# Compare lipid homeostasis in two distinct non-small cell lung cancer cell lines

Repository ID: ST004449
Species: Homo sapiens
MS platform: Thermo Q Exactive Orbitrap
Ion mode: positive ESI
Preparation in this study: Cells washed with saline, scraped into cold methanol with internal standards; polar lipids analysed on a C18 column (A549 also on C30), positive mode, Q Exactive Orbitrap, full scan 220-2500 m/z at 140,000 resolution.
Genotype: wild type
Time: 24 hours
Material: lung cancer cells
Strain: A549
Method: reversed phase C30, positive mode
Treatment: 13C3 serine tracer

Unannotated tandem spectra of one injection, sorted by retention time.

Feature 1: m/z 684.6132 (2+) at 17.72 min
peaks <- data.frame(mz = c(72.0441, 100.1120, 105.0698, 117.0697, 118.0498, 131.0852, 145.1008, 356.3012, 381.3831, 382.3859, 383.3914, 384.3256, 384.3916, 385.3288, 386.3413, 401.3511, 402.3533, 648.6379),
  intensity = c(13, 37, 64, 24, 55, 29, 15, 18, 11, 21, 26, 59, 14, 100, 21, 21, 26, 40))

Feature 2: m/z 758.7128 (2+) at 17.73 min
peaks <- data.frame(mz = c(74.0964, 86.0963, 105.0698, 124.9996, 131.0856, 184.0733, 384.3255, 386.3417, 401.3531, 412.3585, 414.3732),
  intensity = c(22, 9, 10, 3, 2, 100, 9, 8, 3, 5, 10))

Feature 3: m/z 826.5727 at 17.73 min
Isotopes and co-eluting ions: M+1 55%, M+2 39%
peaks <- data.frame(mz = c(86.0963, 124.9997, 184.0733),
  intensity = c(7, 3, 100))

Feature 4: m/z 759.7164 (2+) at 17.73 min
peaks <- data.frame(mz = c(59.0605, 74.0964, 86.0963, 105.0698, 106.0729, 124.9998, 131.0855, 184.0733, 185.0768, 384.3250, 385.3285, 386.3410, 387.3433, 401.3553, 412.3571, 414.3711, 415.3764),
  intensity = c(12, 26, 8, 9, 2, 3, 3, 100, 11, 5, 5, 6, 6, 3, 3, 6, 10))

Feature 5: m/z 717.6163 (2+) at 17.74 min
peaks <- data.frame(mz = c(105.0698, 117.0698, 122.0963, 131.0854, 184.0729, 372.3242, 382.3082, 384.3255, 385.3281, 386.3414, 387.3447, 399.3350, 401.3518, 402.3552, 403.3678, 404.3727, 417.3478, 576.5080),
  intensity = c(100, 26, 15, 30, 55, 24, 14, 94, 57, 65, 89, 14, 38, 29, 19, 21, 17, 25))

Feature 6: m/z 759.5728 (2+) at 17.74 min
peaks <- data.frame(mz = c(59.0606, 74.0964, 86.0964, 91.9981, 105.0698, 124.9999, 131.0857, 184.0732, 185.0770, 384.3244, 385.3270, 386.3408, 387.3428, 402.3557, 413.3627, 414.3727, 415.3749),
  intensity = c(9, 21, 7, 2, 8, 3, 3, 100, 12, 5, 2, 5, 4, 4, 2, 4, 8))

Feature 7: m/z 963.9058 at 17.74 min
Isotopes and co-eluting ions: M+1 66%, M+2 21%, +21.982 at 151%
peaks <- data.frame(mz = c(100.1119, 117.1380, 184.0727, 276.9915, 352.2377, 364.3575, 370.3338, 381.3347, 381.3831, 645.6282, 918.0322),
  intensity = c(36, 3, 4, 3, 3, 23, 3, 6, 100, 80, 4))

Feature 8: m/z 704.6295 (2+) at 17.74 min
peaks <- data.frame(mz = c(105.0698, 106.0731, 131.0853, 132.0888, 184.0734, 185.0773, 358.3099, 359.3143, 360.3151, 384.3246, 385.3290, 386.3324, 387.3365, 402.3541, 403.3582, 404.3629, 524.5306, 704.6300),
  intensity = c(37, 21, 21, 14, 100, 14, 19, 27, 16, 23, 62, 74, 33, 34, 33, 12, 13, 28))

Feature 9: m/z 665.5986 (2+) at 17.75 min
peaks <- data.frame(mz = c(55.0544, 83.0852, 100.1120, 117.1385, 364.3569, 366.3721, 381.3833, 383.3990, 647.6443),
  intensity = c(2, 5, 93, 20, 28, 22, 100, 100, 68))

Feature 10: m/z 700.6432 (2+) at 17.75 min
peaks <- data.frame(mz = c(95.0855, 105.0698, 106.0732, 117.0698, 122.0963, 131.0854, 145.1013, 264.2667, 355.2991, 382.3105, 384.3260, 385.3289, 386.3403, 400.3578, 401.3600, 402.3545, 417.3846, 418.3871),
  intensity = c(7, 88, 13, 13, 14, 22, 8, 6, 10, 8, 53, 48, 13, 58, 100, 19, 9, 12))

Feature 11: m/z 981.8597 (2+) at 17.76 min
peaks <- data.frame(mz = c(105.0698, 117.0701, 131.0855, 143.0854, 145.1012, 173.1311, 174.4907, 201.1631, 349.2305, 355.3003, 356.2790, 367.2992, 382.3099, 384.3256, 399.3376, 401.3515, 597.4752, 663.5780),
  intensity = c(28, 9, 21, 6, 6, 6, 5, 6, 6, 17, 7, 5, 37, 100, 33, 56, 5, 24))

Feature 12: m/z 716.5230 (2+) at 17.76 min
peaks <- data.frame(mz = c(67.0542, 69.0699, 81.0700, 83.0854, 95.0853, 105.0697, 117.0698, 122.0963, 131.0852, 145.1010, 355.3006, 358.3092, 384.3256, 386.3411, 401.3519, 403.3685, 575.5025, 667.6163),
  intensity = c(4, 5, 6, 5, 6, 44, 9, 7, 11, 4, 8, 7, 53, 100, 23, 22, 21, 7))

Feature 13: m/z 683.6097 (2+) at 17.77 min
peaks <- data.frame(mz = c(100.1119, 101.1154, 105.0698, 117.0698, 117.1384, 131.0853, 145.1006, 355.2982, 364.3551, 365.3598, 366.3632, 381.3829, 382.3864, 383.3897, 384.3253, 386.3389, 401.3516, 647.6347),
  intensity = c(46, 14, 32, 16, 9, 22, 10, 13, 5, 18, 9, 31, 69, 49, 100, 8, 33, 78))

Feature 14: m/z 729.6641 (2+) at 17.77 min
peaks <- data.frame(mz = c(105.0697, 117.0697, 120.0806, 122.0959, 131.0853, 145.1007, 184.0732, 355.2991, 383.3289, 384.3255, 385.3288, 386.3399, 401.3538, 402.3557, 403.3644, 412.3567, 429.3859, 693.6299),
  intensity = c(56, 21, 7, 9, 30, 11, 8, 12, 9, 100, 25, 32, 39, 15, 10, 47, 20, 7))

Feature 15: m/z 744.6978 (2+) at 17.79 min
peaks <- data.frame(mz = c(59.0605, 60.0558, 60.0809, 105.0698, 117.0698, 122.0962, 131.0854, 145.1013, 187.1481, 355.2979, 367.2982, 384.3256, 386.3412, 400.3577, 401.3521, 403.3672, 417.3895, 667.6090),
  intensity = c(9, 4, 13, 57, 9, 9, 17, 5, 4, 14, 5, 83, 100, 37, 36, 24, 8, 7))

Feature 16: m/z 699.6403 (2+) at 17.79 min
peaks <- data.frame(mz = c(95.0855, 105.0698, 117.0697, 122.0965, 131.0855, 145.1011, 157.1012, 159.1165, 187.1482, 355.2998, 367.2996, 382.3083, 384.3256, 386.3412, 399.3345, 400.3582, 401.3528, 417.3833),
  intensity = c(6, 71, 15, 13, 17, 6, 4, 3, 3, 10, 5, 11, 73, 5, 11, 100, 21, 9))

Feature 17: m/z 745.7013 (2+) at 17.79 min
peaks <- data.frame(mz = c(60.0809, 105.0698, 106.0730, 117.0698, 122.0961, 131.0855, 355.2992, 384.3254, 385.3292, 386.3414, 387.3455, 400.3581, 401.3546, 402.3556, 403.3652, 404.3691, 665.5943, 668.6152),
  intensity = c(18, 84, 10, 17, 9, 19, 13, 100, 73, 73, 94, 23, 84, 33, 12, 15, 11, 10))

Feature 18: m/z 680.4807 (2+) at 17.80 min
peaks <- data.frame(mz = c(57.0700, 100.1117, 381.3818, 382.3879, 383.1404, 397.4146, 439.2028, 495.2654, 551.3282, 607.3903, 662.6579, 663.4540),
  intensity = c(4, 5, 4, 2, 11, 2, 40, 100, 54, 28, 2, 8))

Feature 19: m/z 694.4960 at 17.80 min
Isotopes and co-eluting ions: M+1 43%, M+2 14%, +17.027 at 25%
peaks <- data.frame(mz = c(57.0699, 100.1121, 381.3817, 383.1400, 439.2027, 495.2654, 551.3279, 607.3901, 663.4493, 676.6719),
  intensity = c(4, 5, 2, 9, 40, 100, 50, 35, 8, 3))

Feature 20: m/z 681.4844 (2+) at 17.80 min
peaks <- data.frame(mz = c(83.0854, 100.1120, 117.1385, 364.3569, 381.3834, 496.2686, 552.3308, 608.3945, 645.6281),
  intensity = c(3, 43, 9, 23, 100, 6, 4, 3, 48))

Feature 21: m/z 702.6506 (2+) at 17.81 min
peaks <- data.frame(mz = c(105.0698, 106.0732, 117.0698, 118.0732, 122.0961, 131.0853, 145.1010, 159.1165, 355.2992, 356.3019, 358.3107, 368.3004, 375.3351, 384.3253, 385.3288, 401.3518, 402.3556, 666.5975),
  intensity = c(37, 7, 18, 4, 5, 25, 10, 4, 12, 14, 23, 6, 6, 80, 100, 39, 49, 11))

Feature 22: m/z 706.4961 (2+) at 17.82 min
peaks <- data.frame(mz = c(57.0700, 86.0963, 124.9998, 184.0733, 185.0769, 383.1396, 439.2026, 495.2656, 551.3281, 607.3903, 663.4520),
  intensity = c(4, 5, 3, 71, 5, 9, 37, 100, 55, 31, 7))

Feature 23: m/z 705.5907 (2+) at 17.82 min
peaks <- data.frame(mz = c(60.0809, 86.0964, 124.9997, 184.0733, 496.2708),
  intensity = c(2, 9, 4, 100, 3))

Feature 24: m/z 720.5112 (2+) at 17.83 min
peaks <- data.frame(mz = c(58.0653, 86.0963, 184.0732, 495.2652, 551.3286),
  intensity = c(100, 3, 47, 5, 2))

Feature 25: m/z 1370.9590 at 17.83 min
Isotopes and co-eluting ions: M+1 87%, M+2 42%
peaks <- data.frame(mz = c(383.1403, 439.2025, 495.2651, 551.3277, 607.3904, 663.4528),
  intensity = c(3, 24, 100, 65, 64, 44))

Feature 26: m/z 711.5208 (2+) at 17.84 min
peaks <- data.frame(mz = c(57.0700, 100.1120, 384.1432, 384.4026, 440.2057, 441.2096, 442.2115, 495.2637, 496.2689, 497.2719, 498.2750, 552.3313, 553.3351, 554.3376, 609.3977, 610.4004, 648.6448, 666.4591),
  intensity = c(7, 6, 6, 5, 18, 32, 22, 5, 38, 100, 77, 12, 38, 52, 24, 50, 6, 17))

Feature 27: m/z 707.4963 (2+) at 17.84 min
peaks <- data.frame(mz = c(57.0700, 86.0967, 91.9917, 184.0735, 194.5197, 383.1425, 384.1443, 439.2035, 440.2067, 495.2644, 496.2689, 507.3972, 551.3288, 552.3312, 607.3929, 608.3931, 634.0237, 664.4569),
  intensity = c(4, 3, 6, 43, 3, 12, 7, 28, 35, 70, 100, 4, 23, 57, 8, 39, 4, 11))

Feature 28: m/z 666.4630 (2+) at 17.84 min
peaks <- data.frame(mz = c(100.1119, 117.1384, 365.3592, 367.3767, 381.3834, 382.3864, 383.3988, 384.4023, 440.2057, 441.2092, 442.2112, 496.2682, 497.2721, 498.2747, 553.3329, 554.3375, 610.4006, 648.6472),
  intensity = c(100, 21, 16, 17, 55, 64, 61, 62, 18, 37, 24, 21, 71, 64, 25, 35, 14, 79))

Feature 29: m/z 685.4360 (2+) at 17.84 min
peaks <- data.frame(mz = c(95.0854, 105.0698, 117.0699, 122.0965, 131.0854, 145.1009, 159.1170, 355.2988, 367.2977, 384.3258, 386.3412, 401.3524, 403.3671, 667.6060, 685.4329),
  intensity = c(3, 54, 10, 7, 13, 5, 2, 7, 3, 49, 100, 15, 14, 3, 7))

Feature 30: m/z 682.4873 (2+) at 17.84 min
peaks <- data.frame(mz = c(100.1119, 101.1153, 117.1386, 364.3566, 365.3603, 381.3834, 382.3866, 440.2055, 441.2098, 495.2628, 496.2680, 497.2716, 552.3328, 553.3351, 609.3958, 645.6309, 646.6319, 665.4557),
  intensity = c(75, 9, 11, 20, 21, 85, 100, 14, 12, 6, 28, 43, 12, 27, 20, 7, 84, 5))
